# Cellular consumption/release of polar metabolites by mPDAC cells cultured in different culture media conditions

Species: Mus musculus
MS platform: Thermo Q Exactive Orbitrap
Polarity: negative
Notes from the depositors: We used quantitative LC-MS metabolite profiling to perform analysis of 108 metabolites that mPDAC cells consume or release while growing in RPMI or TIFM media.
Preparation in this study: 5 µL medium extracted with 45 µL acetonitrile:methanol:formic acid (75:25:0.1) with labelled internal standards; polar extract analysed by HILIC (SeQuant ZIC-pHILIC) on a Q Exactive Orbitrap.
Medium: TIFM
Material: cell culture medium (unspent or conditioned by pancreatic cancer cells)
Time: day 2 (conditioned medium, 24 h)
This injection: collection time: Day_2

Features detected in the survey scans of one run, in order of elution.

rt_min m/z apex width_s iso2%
11.47 454.980 1.0e5 16 -
11.47 77.015 7.1e4 18 -
11.47 523.379 5.7e4 13 -
11.47 96.985 4.8e4 14 -
11.47 469.734 4.4e4 18 -
11.47 287.175 3.3e4 16 -
11.47 192.245 3.1e4 16 -
11.47 254.938 3.0e4 12 -
11.47 237.872 3.0e4 17 -
11.47 86.409 3.0e4 19 -
11.47 73.602 2.9e4 16 -
11.47 85.189 2.7e4 13 -
11.47 99.419 2.6e4 11 -
11.47 237.982 2.6e4 10 -
11.49 137.034 1.3e5 16 -
11.49 308.994 6.3e4 10 -
11.49 322.069 6.2e4 7 -
11.49 135.022 6.2e4 13 -
11.49 133.040 5.4e4 16 -
11.49 132.983 4.8e4 10 -
11.49 113.000 3.9e4 18 -
11.49 586.765 3.6e4 8 -
11.49 411.495 3.5e4 18 -
11.49 256.743 3.1e4 17 -
11.49 108.137 2.8e4 14 -
11.49 312.353 2.6e4 18 -
11.51 315.960 7.4e4 12 -
11.51 285.021 6.1e4 12 -
11.51 423.977 5.8e4 7 -
11.51 320.970 5.4e4 14 -
11.51 138.033 5.0e4 17 -
11.51 484.990 3.7e4 8 -
11.51 378.889 3.2e4 12 -
11.51 91.041 3.2e4 54 -
11.51 416.969 3.2e4 12 -
11.51 260.895 2.8e4 7 -
11.53 308.971 2.0e5 19 -
11.53 387.013 1.7e5 12 -
11.53 394.849 1.1e5 14 -
11.53 161.047 1.0e5 22 -
